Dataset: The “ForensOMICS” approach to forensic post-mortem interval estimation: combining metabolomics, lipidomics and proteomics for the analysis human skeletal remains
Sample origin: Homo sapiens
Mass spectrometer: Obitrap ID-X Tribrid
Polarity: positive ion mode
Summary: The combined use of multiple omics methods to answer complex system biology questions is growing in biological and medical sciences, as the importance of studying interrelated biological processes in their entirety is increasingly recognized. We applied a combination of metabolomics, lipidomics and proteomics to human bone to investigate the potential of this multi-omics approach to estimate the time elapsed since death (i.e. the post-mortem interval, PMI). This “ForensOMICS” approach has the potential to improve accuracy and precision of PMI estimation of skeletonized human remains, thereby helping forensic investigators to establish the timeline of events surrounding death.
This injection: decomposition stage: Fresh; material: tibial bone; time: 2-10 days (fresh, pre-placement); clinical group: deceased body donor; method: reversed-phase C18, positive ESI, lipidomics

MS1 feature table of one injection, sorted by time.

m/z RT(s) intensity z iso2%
756.635 284 1.0e6 - -
678.567 284 8.4e5 1 -
799.563 285 3.6e6 1 -
728.603 285 2.6e6 1 23
768.598 285 2.5e6 1 30
814.577 285 2.1e6 - -
624.520 285 1.9e6 1 -
589.483 285 1.9e6 1 -
822.073 285 1.8e6 - -
672.490 285 1.8e6 - -
666.531 285 1.8e6 1 -
994.754 285 1.6e6 - -
719.570 285 1.6e6 1 -
844.085 285 1.5e6 - -
850.641 285 1.5e6 1 -
826.640 285 1.5e6 - -
652.552 285 1.4e6 1 -
902.128 285 1.3e6 - -
858.606 285 1.3e6 - -
766.583 285 1.3e6 1 -
822.646 285 1.3e6 1 -
852.655 285 1.3e6 1 29
996.768 285 1.2e6 1 -
432.281 285 1.2e6 - -
607.430 285 1.2e6 - -
579.462 285 1.2e6 - -
954.759 285 1.1e6 - -
702.589 285 1.1e6 1 -
802.595 285 1.1e6 - -
377.327 285 1.1e6 - -
824.578 285 1.1e6 - -
753.472 285 1.0e6 - -
540.411 285 1.0e6 - -
798.609 285 9.3e5 - -
842.668 285 9.3e5 - -
910.124 285 9.0e5 - -
951.731 285 8.9e5 - -
759.577 285 8.5e5 - -
476.308 285 8.5e5 - -
811.650 285 8.3e5 - -
784.591 285 8.1e5 - -
900.710 285 8.0e5 - -
877.663 285 8.0e5 - -
709.948 285 8.0e5 - -
665.921 285 8.0e5 - -
439.383 285 7.8e5 - -
969.741 285 7.7e5 - -
784.629 285 7.5e5 - -
966.720 285 7.5e5 - -
690.997 285 7.4e5 - -
628.551 285 7.3e5 - -
908.717 285 7.3e5 - -
684.564 285 7.1e5 - -
968.167 285 6.9e5 - -
643.407 285 6.8e5 - -
854.636 285 6.7e5 - -
837.091 285 6.6e5 - -
496.386 285 6.6e5 - -
897.684 285 6.5e5 - -
794.614 286 2.1e6 1 -
824.624 286 1.8e6 1 -
856.650 286 1.0e6 1 -
617.475 286 9.3e5 - -
742.584 286 7.8e5 - -
976.744 286 7.7e5 - -
868.649 286 6.8e5 1 -
822.608 286 6.6e5 - -
815.565 287 2.7e6 1 -
487.362 287 2.6e6 1 -
443.335 287 2.6e6 - -
773.554 287 2.5e6 1 -
841.579 287 2.5e6 1 -
671.487 287 2.5e6 - -
575.410 287 2.1e6 - -
531.387 287 2.0e6 1 -
675.516 287 1.8e6 - -
653.476 287 1.8e6 1 -
752.490 287 1.7e6 - -
774.503 287 1.7e6 - -
707.544 287 1.7e6 1 -
619.440 287 1.6e6 - -
730.477 287 1.6e6 - -
829.579 287 1.6e6 1 -
831.595 287 1.6e6 1 -
473.346 287 1.6e6 - -
399.309 287 1.5e6 - -
457.273 287 1.5e6 - -
771.539 287 1.5e6 - -
796.515 287 1.5e6 - -
999.711 287 1.4e6 1 -
957.700 287 1.4e6 - -
429.319 287 1.4e6 - -
973.695 287 1.4e6 - -
708.463 287 1.3e6 - -
425.362 287 1.3e6 - -
517.372 287 1.3e6 - -
855.595 287 1.3e6 - -
997.699 287 1.3e6 1 -
1081.802 287 1.3e6 - -
686.952 287 1.2e6 - -
985.732 287 1.2e6 1 -
903.654 287 1.1e6 - -
983.718 287 1.1e6 1 -
863.057 287 1.1e6 - -
649.502 287 1.0e6 - -
789.585 287 9.7e5 - -
803.601 287 9.6e5 - -
877.637 287 9.6e5 1 -
745.523 287 9.5e5 - -
787.569 287 9.4e5 - -
741.553 287 9.4e5 - -
989.684 287 9.0e5 - -
805.578 287 8.7e5 - -
501.341 287 8.6e5 - -
803.563 287 8.5e5 - -
982.712 287 8.5e5 - -
827.564 287 8.4e5 - -
981.701 287 8.2e5 - -
815.602 287 7.4e5 - -
849.644 287 7.2e5 - -
971.678 287 7.0e5 - -
825.582 287 6.9e5 - -
881.614 287 6.7e5 - -
783.618 287 6.6e5 - -
931.685 287 6.7e5 - -
383.332 289 1.6e6 - -
593.418 289 1.2e6 1 -
605.477 291 3.2e6 1 -
487.362 291 2.6e6 - -
531.387 291 2.3e6 - -
575.413 291 2.0e6 1 -
1168.850 291 1.9e6 - -
663.465 291 1.9e6 1 -
517.372 291 1.6e6 - -
1173.806 291 1.3e6 1 -
1085.754 291 1.2e6 - -
1057.720 291 1.2e6 - -
1041.726 291 1.1e6 - -
591.499 291 1.0e6 1 -
1129.780 291 1.0e6 - -
751.519 291 1.0e6 - -
903.654 291 1.0e6 - -
969.667 291 9.9e5 - -
909.646 291 9.7e5 - -
649.451 291 9.4e5 - -
798.560 291 8.8e5 - -
795.543 291 8.3e5 - -
848.628 291 7.3e5 - -
839.565 291 7.3e5 - -
1101.747 291 7.1e5 - -
1145.772 291 7.0e5 - -
975.713 291 6.8e5 - -
967.723 291 6.6e5 - -
615.400 291 6.4e5 - -
631.492 291 3.6e6 1 -
627.460 291 3.4e6 1 -
650.536 291 2.8e6 - -
836.625 291 2.5e6 1 -
655.491 291 2.4e6 1 -
992.744 291 2.3e6 - -
619.440 291 1.9e6 1 -
1124.825 291 1.9e6 1 25
1008.739 291 1.6e6 1 37
952.744 291 1.6e6 1 -
647.486 291 1.5e6 1 -
864.656 291 1.3e6 1 -
1140.819 291 1.3e6 - -
950.727 291 1.3e6 - -
980.774 291 1.2e6 - -
872.681 291 1.2e6 1 -
707.492 291 1.2e6 - -
915.690 291 1.2e6 - -
782.614 291 1.2e6 - -
995.758 291 1.2e6 - -
615.494 291 1.2e6 - -
898.697 291 1.2e6 1 -
1184.845 291 1.1e6 - -
968.738 291 1.0e6 - -
926.728 291 1.0e6 1 -
816.567 291 9.7e5 - -
792.600 291 9.3e5 1 -
955.683 291 9.0e5 - -
678.567 291 8.8e5 - -
642.531 291 8.7e5 1 -
970.752 291 8.0e5 - -
1097.796 291 7.9e5 - -
797.633 291 7.3e5 - -
780.599 291 6.9e5 1 -
804.606 291 6.6e5 - -
676.521 291 6.6e5 - -
1037.775 292 1.5e6 1 -
1052.766 292 1.5e6 1 -
561.398 292 1.4e6 - -
959.716 292 1.2e6 - -
756.635 292 1.1e6 - -
801.584 292 9.8e5 - -
775.570 292 8.8e5 - -
616.495 292 7.8e5 - -
913.675 292 7.2e5 - -
854.671 292 6.7e5 - -
